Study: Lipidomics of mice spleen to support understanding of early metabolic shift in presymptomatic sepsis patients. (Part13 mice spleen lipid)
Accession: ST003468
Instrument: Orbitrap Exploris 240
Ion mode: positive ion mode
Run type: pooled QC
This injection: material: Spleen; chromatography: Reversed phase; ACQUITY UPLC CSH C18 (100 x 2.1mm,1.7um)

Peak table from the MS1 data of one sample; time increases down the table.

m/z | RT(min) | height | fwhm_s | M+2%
920.202 | 9.92 | 2.9e6 | 10 | -
818.568 | 9.92 | 6.8e5 | 10 | -
594.244 | 9.93 | 5.1e5 | 10 | -
1065.133 | 9.94 | 6.3e5 | 11 | 96
820.622 | 9.94 | 4.9e5 | 16 | -
838.622 | 9.95 | 2.1e6 | 12 | -
224.128 | 9.95 | 1.0e6 | 136 | -
854.249 | 9.95 | 7.7e5 | 16 | -
809.653 | 9.95 | 6.9e5 | 10 | -
1072.234 | 9.96 | 2.7e6 | 10 | 91
692.524 | 9.96 | 1.1e6 | 10 | -
815.214 | 9.97 | 4.1e6 | 9 | 73
852.250 | 9.97 | 2.8e6 | 58 | -
1100.266 | 9.97 | 2.5e6 | 10 | -
1086.246 | 9.97 | 1.3e6 | 12 | 98
878.284 | 9.97 | 6.2e5 | 9 | -
1101.266 | 9.98 | 2.9e6 | 10 | 51
853.250 | 10.00 | 1.4e6 | 19 | -
936.305 | 10.03 | 1.4e6 | 15 | -
939.305 | 10.03 | 6.4e5 | 14 | 24
796.621 | 10.05 | 9.9e5 | 17 | -
878.241 | 10.05 | 6.9e5 | 11 | -
937.307 | 10.07 | 1.2e6 | 14 | -
1008.204 | 10.07 | 5.4e5 | 6 | -
1009.205 | 10.08 | 6.3e5 | 7 | 29
1023.176 | 10.09 | 5.9e5 | 11 | -
879.242 | 10.09 | 5.8e5 | 11 | 47
1002.247 | 10.10 | 5.1e6 | 11 | 83
1058.311 | 10.10 | 3.1e6 | 11 | 98
750.544 | 10.10 | 1.6e6 | 12 | -
1024.179 | 10.10 | 6.5e5 | 9 | 52
1046.290 | 10.11 | 9.6e5 | 12 | 34
760.238 | 10.12 | 4.7e6 | 12 | 59
751.548 | 10.13 | 8.9e5 | 12 | -
955.287 | 10.13 | 5.7e5 | 11 | -
954.287 | 10.13 | 5.7e5 | 11 | -
1030.281 | 10.16 | 3.4e6 | 14 | -
1075.296 | 10.16 | 7.7e5 | 11 | 66
1044.293 | 10.17 | 2.4e6 | 12 | -
998.248 | 10.17 | 9.7e5 | 9 | -
1074.297 | 10.17 | 6.5e5 | 10 | -
768.555 | 10.17 | 5.7e5 | 11 | -
956.285 | 10.17 | 5.0e5 | 11 | -
969.210 | 10.18 | 1.8e6 | 10 | -
1027.285 | 10.19 | 6.1e6 | 10 | -
748.586 | 10.19 | 2.0e6 | 12 | -
1040.300 | 10.20 | 5.7e6 | 10 | 93
991.184 | 10.21 | 2.5e6 | 10 | 36
970.211 | 10.21 | 1.0e6 | 9 | 36
726.543 | 10.21 | 9.2e5 | 11 | -
1026.284 | 10.22 | 6.0e6 | 10 | -
1005.167 | 10.22 | 5.5e6 | 10 | 90
1029.284 | 10.22 | 3.6e6 | 11 | -
990.190 | 10.22 | 1.9e6 | 11 | -
967.211 | 10.22 | 1.8e6 | 10 | -
1000.257 | 10.22 | 1.1e6 | 10 | -
999.250 | 10.22 | 8.9e5 | 9 | -
1043.299 | 10.23 | 3.5e6 | 10 | -
1011.252 | 10.23 | 1.6e6 | 9 | -
989.186 | 10.23 | 1.4e6 | 10 | -
794.607 | 10.23 | 1.3e6 | 11 | -
1010.253 | 10.23 | 1.1e6 | 8 | -
808.583 | 10.24 | 2.5e6 | 10 | -
1196.219 | 10.24 | 5.6e5 | 12 | 53
870.553 | 10.24 | 5.4e5 | 10 | -
718.539 | 10.25 | 4.2e6 | 15 | -
1256.188 | 10.25 | 5.1e5 | 33 | -
719.541 | 10.30 | 2.0e6 | 15 | -
1195.221 | 10.30 | 5.0e5 | 10 | -
1065.133 | 10.31 | 6.7e5 | 10 | 94
1086.250 | 10.32 | 2.6e6 | 9 | 80
728.230 | 10.34 | 5.2e6 | 8 | 55
1072.234 | 10.35 | 5.6e6 | 10 | 86
862.631 | 10.35 | 7.8e5 | 12 | -
722.529 | 10.35 | 7.4e5 | 20 | -
1070.219 | 10.35 | 6.6e5 | 10 | -
709.515 | 10.36 | 7.3e5 | 20 | -
732.227 | 10.37 | 5.9e5 | 8 | -
1149.306 | 10.39 | 8.2e5 | 8 | -
863.635 | 10.39 | 5.2e5 | 12 | -
1132.201 | 10.40 | 8.7e5 | 6 | -
760.237 | 10.41 | 2.8e6 | 16 | -
816.300 | 10.41 | 7.1e5 | 4 | -
775.162 | 10.41 | 5.2e5 | 5 | -
876.267 | 10.42 | 4.3e6 | 9 | 69
802.285 | 10.42 | 2.8e6 | 8 | 65
880.256 | 10.42 | 9.4e5 | 6 | -
969.301 | 10.42 | 8.5e5 | 5 | -
867.248 | 10.42 | 8.2e5 | 4 | -
763.237 | 10.42 | 7.5e5 | 8 | -
1105.172 | 10.43 | 7.3e6 | 8 | 60
1104.171 | 10.43 | 6.5e6 | 8 | -
890.283 | 10.43 | 2.3e6 | 8 | 80
839.173 | 10.43 | 1.9e6 | 9 | -
1148.216 | 10.43 | 7.0e5 | 6 | -
1160.232 | 10.44 | 5.3e6 | 7 | 94
855.149 | 10.44 | 5.3e6 | 9 | 94
744.261 | 10.44 | 2.6e6 | 12 | -
982.312 | 10.45 | 3.6e6 | 6 | 62
840.173 | 10.45 | 1.8e6 | 5 | 49
746.260 | 10.45 | 1.5e6 | 6 | -
968.300 | 10.45 | 9.2e5 | 8 | -
893.214 | 10.46 | 7.3e5 | 5 | -
866.249 | 10.47 | 1.9e6 | 8 | -
879.263 | 10.47 | 1.7e6 | 8 | -
820.193 | 10.48 | 6.6e6 | 8 | -
372.102 | 10.48 | 1.0e6 | 5 | -
801.162 | 10.48 | 1.0e6 | 7 | -
225.043 | 10.49 | 2.9e6 | 13 | -
861.237 | 10.49 | 2.3e6 | 7 | -
891.214 | 10.49 | 1.9e6 | 4 | -
223.064 | 10.49 | 1.6e6 | 18 | -
519.139 | 10.49 | 1.1e6 | 3 | -
1060.349 | 10.50 | 5.2e6 | 12 | -
1044.335 | 10.50 | 5.2e6 | 14 | -
745.261 | 10.50 | 1.8e6 | 12 | -
929.251 | 10.50 | 1.6e6 | 10 | -
841.217 | 10.50 | 1.6e6 | 8 | -
268.978 | 10.51 | 7.1e6 | 12 | -
1001.180 | 10.51 | 5.7e6 | 10 | -
357.067 | 10.51 | 2.3e6 | 10 | -
503.108 | 10.51 | 2.2e6 | 8 | -
702.214 | 10.51 | 1.9e6 | 52 | -
1025.302 | 10.53 | 5.2e6 | 14 | -
285.010 | 10.53 | 4.9e6 | 13 | -
371.101 | 10.53 | 4.9e6 | 13 | -
429.089 | 10.53 | 3.7e6 | 10 | -
250.076 | 10.53 | 2.6e6 | 10 | -
860.236 | 10.53 | 2.4e6 | 11 | -
281.051 | 10.53 | 2.3e6 | 8 | -
250.325 | 10.53 | 2.0e6 | 10 | -
835.274 | 10.53 | 2.0e6 | 5 | -
446.121 | 10.53 | 2.0e6 | 7 | -
1039.315 | 10.54 | 5.7e6 | 13 | -
999.113 | 10.54 | 5.3e6 | 12 | -
999.465 | 10.54 | 4.4e6 | 12 | -
249.577 | 10.54 | 3.4e6 | 12 | -
1013.304 | 10.54 | 2.7e6 | 12 | -
415.037 | 10.54 | 2.4e6 | 11 | -
341.018 | 10.54 | 2.4e6 | 8 | -
1045.333 | 10.54 | 2.4e6 | 12 | -
227.450 | 10.54 | 2.0e6 | 12 | -
1051.298 | 10.54 | 1.8e6 | 12 | -
790.536 | 10.55 | 3.1e6 | 12 | -
445.120 | 10.55 | 3.0e6 | 12 | -
1024.215 | 10.55 | 3.0e6 | 8 | -
249.827 | 10.55 | 2.7e6 | 11 | -
1054.425 | 10.55 | 1.8e6 | 7 | -
999.076 | 10.56 | 2.8e6 | 10 | -
719.578 | 10.56 | 2.0e6 | 9 | -
1049.300 | 10.56 | 1.9e6 | 8 | -
249.568 | 10.56 | 1.9e6 | 8 | -
768.600 | 10.56 | 1.6e6 | 6 | -
1012.304 | 10.57 | 2.7e6 | 12 | -
308.026 | 10.57 | 2.7e6 | 12 | -
999.503 | 10.58 | 2.5e6 | 6 | -
734.570 | 10.58 | 1.6e6 | 8 | -
227.022 | 10.58 | 1.6e6 | 11 | -
1015.303 | 10.58 | 1.6e6 | 9 | -
250.318 | 10.58 | 1.5e6 | 5 | -
750.559 | 10.59 | 5.2e6 | 11 | -
718.574 | 10.59 | 4.1e6 | 11 | -
744.553 | 10.59 | 3.0e6 | 13 | -
1002.177 | 10.59 | 3.0e6 | 12 | -
983.265 | 10.59 | 2.5e6 | 12 | -
1342.928 | 10.60 | 2.9e6 | 8 | -
665.460 | 10.61 | 5.1e6 | 9 | -
791.539 | 10.61 | 1.8e6 | 12 | -
301.058 | 10.61 | 1.6e6 | 12 | -
283.030 | 10.62 | 9.9e5 | 5 | -
751.561 | 10.63 | 2.6e6 | 10 | -
628.194 | 10.63 | 1.7e6 | 5 | -
739.552 | 10.64 | 4.7e6 | 8 | -
1398.990 | 10.64 | 4.6e6 | 7 | 58
748.585 | 10.64 | 2.9e6 | 12 | -
721.508 | 10.64 | 1.0e6 | 4 | -
968.248 | 10.64 | 1.0e6 | 3 | -
685.436 | 10.66 | 6.0e6 | 8 | -
701.410 | 10.66 | 5.2e6 | 8 | -
710.518 | 10.66 | 2.6e6 | 7 | -
928.252 | 10.66 | 2.0e6 | 7 | -
706.496 | 10.66 | 1.9e6 | 8 | -
1103.266 | 10.66 | 1.7e6 | 12 | -
851.252 | 10.66 | 1.5e6 | 66 | -
269.978 | 10.66 | 1.0e6 | 5 | -
982.313 | 10.66 | 7.0e5 | 7 | -
431.086 | 10.67 | 5.8e5 | 3 | -
1045.283 | 10.69 | 7.1e5 | 3 | -
813.618 | 10.69 | 6.2e5 | 7 | -
794.569 | 10.70 | 5.7e6 | 10 | -
1074.232 | 10.70 | 1.1e6 | 5 | -
954.280 | 10.70 | 9.4e5 | 4 | -
684.204 | 10.70 | 6.4e5 | 9 | -
694.495 | 10.70 | 6.4e5 | 4 | -
818.279 | 10.71 | 1.5e6 | 21 | -
796.621 | 10.72 | 3.7e6 | 12 | 21
777.234 | 10.72 | 1.0e6 | 24 | -
1076.288 | 10.72 | 5.7e5 | 8 | -
1044.286 | 10.73 | 8.9e5 | 8 | -
796.577 | 10.73 | 8.5e5 | 9 | -
951.198 | 10.73 | 8.5e5 | 10 | -
1012.261 | 10.74 | 4.4e6 | 8 | 90
1016.259 | 10.74 | 1.3e6 | 8 | -
820.623 | 10.74 | 1.0e6 | 12 | -
1040.307 | 10.75 | 2.5e6 | 5 | 90
949.199 | 10.75 | 1.2e6 | 8 | -
953.196 | 10.75 | 5.6e5 | 4 | -
703.214 | 10.77 | 1.0e6 | 106 | -
936.305 | 10.77 | 6.3e5 | 8 | -
1015.261 | 10.78 | 2.2e6 | 8 | -
878.245 | 10.78 | 1.4e6 | 11 | -
1005.168 | 10.78 | 5.1e5 | 9 | -
540.535 | 10.79 | 5.9e5 | 11 | -
1006.168 | 10.79 | 5.5e5 | 8 | 71
952.196 | 10.79 | 5.4e5 | 10 | -
744.591 | 10.81 | 7.7e5 | 12 | -
776.248 | 10.82 | 8.6e5 | 3 | -
1043.332 | 10.87 | 6.0e5 | 26 | -
1041.335 | 10.89 | 1.1e6 | 26 | -
224.128 | 10.89 | 1.0e6 | 146 | -
776.235 | 10.92 | 7.8e5 | 12 | -
858.148 | 10.92 | 5.4e5 | 11 | 37
1118.222 | 10.93 | 5.1e5 | 12 | -
822.637 | 10.94 | 2.4e6 | 15 | 15
774.601 | 10.94 | 1.7e6 | 22 | -
910.217 | 10.94 | 1.3e6 | 12 | 80
855.150 | 10.95 | 1.5e6 | 10 | 80
876.267 | 10.95 | 1.2e6 | 11 | -
817.193 | 10.96 | 1.4e6 | 11 | 66
862.251 | 10.97 | 5.8e6 | 8 | 65
634.541 | 10.97 | 1.2e6 | 10 | 13
1132.201 | 10.97 | 1.1e6 | 12 | 93
938.249 | 10.97 | 9.5e5 | 5 | 61
860.235 | 10.97 | 5.0e5 | 6 | -
742.573 | 10.98 | 6.6e5 | 13 | -
775.604 | 11.00 | 9.4e5 | 22 | -
1104.170 | 11.02 | 2.0e6 | 16 | 103
766.536 | 11.02 | 6.7e5 | 10 | -
655.470 | 11.02 | 5.7e5 | 10 | -
639.497 | 11.02 | 5.4e5 | 10 | -
836.617 | 11.03 | 8.8e5 | 12 | -
882.243 | 11.04 | 1.0e6 | 10 | -
794.607 | 11.04 | 8.5e5 | 13 | -
1161.233 | 11.05 | 9.6e5 | 13 | 71
1160.232 | 11.05 | 8.1e5 | 14 | -
878.245 | 11.07 | 5.2e6 | 10 | 68
906.275 | 11.08 | 7.9e5 | 8 | 40
1070.219 | 11.08 | 5.6e5 | 5 | -
801.162 | 11.09 | 7.1e5 | 10 | 65
774.540 | 11.10 | 6.6e5 | 10 | -
1178.188 | 11.11 | 7.7e5 | 11 | -
776.559 | 11.12 | 7.2e6 | 11 | -
996.237 | 11.16 | 8.0e5 | 10 | -
670.188 | 11.17 | 7.1e6 | 10 | 47
774.253 | 11.17 | 5.5e6 | 10 | 54
1104.264 | 11.18 | 2.0e6 | 23 | -
1024.268 | 11.18 | 9.2e5 | 8 | 60
720.295 | 11.19 | 6.0e5 | 10 | 48
968.206 | 11.20 | 6.1e6 | 10 | 81
1090.248 | 11.20 | 7.9e5 | 24 | -
768.590 | 11.20 | 7.9e5 | 16 | 21
997.237 | 11.20 | 7.6e5 | 10 | -
749.616 | 11.21 | 8.1e5 | 14 | -
1100.266 | 11.22 | 5.2e6 | 22 | -
1102.266 | 11.22 | 5.1e6 | 23 | -
1072.235 | 11.23 | 4.9e6 | 26 | 93
1086.250 | 11.24 | 1.9e6 | 24 | 107
1101.267 | 11.25 | 5.3e6 | 23 | -
1103.266 | 11.25 | 3.5e6 | 22 | -
1089.250 | 11.25 | 1.2e6 | 23 | -
1105.263 | 11.25 | 9.6e5 | 22 | -
1065.133 | 11.25 | 8.8e5 | 22 | 98
1148.306 | 11.32 | 1.6e6 | 11 | -
838.632 | 11.32 | 1.5e6 | 20 | -
825.619 | 11.32 | 5.4e5 | 13 | -
824.616 | 11.37 | 1.0e6 | 14 | -
839.635 | 11.37 | 8.5e5 | 22 | -
850.251 | 11.38 | 1.6e6 | 62 | -
852.250 | 11.38 | 1.3e6 | 60 | -
776.235 | 11.39 | 5.9e5 | 7 | -
778.573 | 11.40 | 1.8e6 | 27 | -
1222.325 | 11.40 | 1.4e6 | 14 | -
860.237 | 11.45 | 4.9e5 | 10 | -
817.193 | 11.46 | 2.8e6 | 11 | -
855.149 | 11.46 | 2.7e6 | 12 | 83
818.194 | 11.46 | 2.4e6 | 11 | -
877.268 | 11.46 | 6.6e5 | 13 | -
835.325 | 11.46 | 5.7e5 | 11 | 43
819.193 | 11.48 | 2.0e6 | 11 | 27
862.251 | 11.49 | 4.0e6 | 12 | 67
1135.256 | 11.50 | 5.3e5 | 11 | -
876.267 | 11.51 | 8.2e5 | 12 | -
1058.256 | 11.58 | 2.6e6 | 13 | 98
1116.319 | 11.58 | 5.2e5 | 11 | 46
772.622 | 11.60 | 2.1e6 | 18 | 13
878.246 | 11.60 | 7.7e5 | 11 | 68
1114.319 | 11.60 | 5.0e5 | 11 | -
754.575 | 11.62 | 1.4e6 | 13 | 12
1014.266 | 11.63 | 9.0e5 | 11 | -
1041.298 | 11.63 | 6.2e5 | 10 | 67
984.237 | 11.65 | 7.1e6 | 13 | 85
1040.296 | 11.65 | 5.9e5 | 11 | -
796.622 | 11.67 | 4.4e6 | 15 | 15
1015.267 | 11.67 | 5.3e5 | 11 | -
774.253 | 11.68 | 4.4e6 | 20 | 56
1012.266 | 11.68 | 9.2e5 | 12 | -
778.247 | 11.68 | 5.7e5 | 17 | -
822.637 | 11.72 | 7.5e5 | 17 | 13
1104.174 | 11.74 | 1.0e6 | 16 | 97
1104.265 | 11.75 | 1.4e6 | 17 | 24
1100.266 | 11.76 | 3.7e6 | 18 | 95
1161.233 | 11.76 | 5.1e5 | 16 | 66
1103.265 | 11.79 | 2.3e6 | 18 | -
1118.222 | 11.80 | 7.1e5 | 16 | 110
1090.247 | 11.80 | 5.1e5 | 18 | 31
1148.307 | 11.82 | 9.1e5 | 13 | 106
800.616 | 11.82 | 8.7e5 | 13 | -
1065.134 | 11.82 | 6.2e5 | 19 | 98
702.544 | 11.83 | 2.2e6 | 14 | 11
1086.250 | 11.83 | 1.4e6 | 19 | 90
794.569 | 11.84 | 1.3e6 | 12 | 21
780.590 | 11.84 | 7.3e5 | 14 | -
1072.235 | 11.85 | 2.7e6 | 20 | 99
770.570 | 11.89 | 2.5e6 | 12 | 14
960.361 | 11.93 | 1.1e6 | 11 | 73
1134.255 | 11.97 | 2.2e6 | 13 | 110
1190.316 | 11.98 | 1.1e6 | 12 | -
1163.290 | 11.99 | 8.9e5 | 11 | 75
1162.291 | 11.99 | 7.5e5 | 11 | -
1137.254 | 12.00 | 1.5e6 | 13 | 31
840.639 | 12.00 | 6.3e5 | 15 | -
1193.315 | 12.01 | 8.8e5 | 13 | 35
775.544 | 12.01 | 4.9e5 | 13 | -
1132.330 | 12.04 | 1.0e6 | 13 | 96
838.632 | 12.05 | 4.1e6 | 14 | -
1076.274 | 12.05 | 1.2e6 | 12 | 110
774.541 | 12.05 | 9.6e5 | 14 | -
788.269 | 12.08 | 3.5e6 | 11 | 64
728.230 | 12.11 | 1.5e6 | 12 | 54
785.653 | 12.12 | 1.4e6 | 14 | 22
759.638 | 12.15 | 4.5e6 | 13 | 13
1026.282 | 12.15 | 3.6e6 | 12 | 84
778.575 | 12.15 | 2.4e6 | 13 | -
1007.166 | 12.16 | 3.1e6 | 12 | -
1006.167 | 12.16 | 3.0e6 | 12 | -
1040.297 | 12.16 | 2.6e6 | 14 | 92
772.621 | 12.16 | 1.5e6 | 16 | 14
951.199 | 12.16 | 9.8e5 | 12 | -
991.183 | 12.17 | 1.3e6 | 11 | 38
949.199 | 12.17 | 1.2e6 | 11 | -
1011.250 | 12.18 | 7.3e5 | 12 | -
1010.250 | 12.18 | 4.9e5 | 11 | -
1005.167 | 12.19 | 3.5e6 | 11 | -
990.188 | 12.19 | 1.1e6 | 10 | -
712.289 | 12.19 | 6.3e5 | 10 | 48
1009.165 | 12.20 | 1.5e6 | 14 | -
1030.281 | 12.20 | 1.2e6 | 11 | -
950.201 | 12.20 | 9.5e5 | 12 | -
728.560 | 12.20 | 5.9e5 | 20 | -
782.569 | 12.20 | 5.5e5 | 12 | -
779.578 | 12.21 | 1.2e6 | 12 | -
936.270 | 12.21 | 9.6e5 | 10 | 74
964.301 | 12.27 | 8.4e5 | 12 | -
1065.133 | 12.27 | 5.6e5 | 10 | -
1100.266 | 12.28 | 4.7e6 | 12 | 103
1072.234 | 12.28 | 2.7e6 | 12 | 88
784.583 | 12.28 | 6.4e5 | 14 | -
1086.249 | 12.30 | 1.3e6 | 12 | 96
1011.166 | 12.31 | 7.5e5 | 13 | 37
1148.308 | 12.32 | 8.6e5 | 13 | -
1164.284 | 12.33 | 1.1e6 | 12 | -
1176.293 | 12.33 | 5.9e5 | 12 | 96
1134.254 | 12.34 | 5.3e6 | 12 | 109
610.221 | 12.34 | 3.6e6 | 12 | 42
740.266 | 12.34 | 3.1e6 | 10 | 54
1162.285 | 12.34 | 9.9e5 | 13 | -
1190.316 | 12.35 | 1.9e6 | 12 | -
1139.257 | 12.39 | 1.0e6 | 12 | -
1163.286 | 12.40 | 1.1e6 | 13 | -
1165.284 | 12.41 | 7.4e5 | 12 | -
622.221 | 12.41 | 6.7e5 | 10 | -
836.258 | 12.43 | 1.3e6 | 20 | -
834.259 | 12.46 | 2.0e6 | 16 | -
837.257 | 12.49 | 7.4e5 | 14 | -
939.285 | 12.54 | 3.0e6 | 10 | -
1011.328 | 12.54 | 1.6e6 | 10 | 58
1010.326 | 12.54 | 1.5e6 | 11 | -
776.232 | 12.54 | 7.2e5 | 45 | -
940.283 | 12.57 | 2.6e6 | 12 | 31
202.078 | 12.58 | 7.0e6 | 12 | -
934.347 | 12.58 | 5.2e6 | 11 | -
938.285 | 12.58 | 3.9e6 | 10 | -
815.213 | 12.58 | 3.3e6 | 13 | -
355.070 | 12.58 | 3.2e6 | 11 | -
952.360 | 12.58 | 2.4e6 | 11 | -
671.263 | 12.58 | 1.5e6 | 11 | -
818.212 | 12.58 | 1.2e6 | 10 | -
966.312 | 12.58 | 8.7e5 | 29 | -
223.078 | 12.58 | 8.0e5 | 11 | -
1030.173 | 12.58 | 7.0e5 | 13 | -
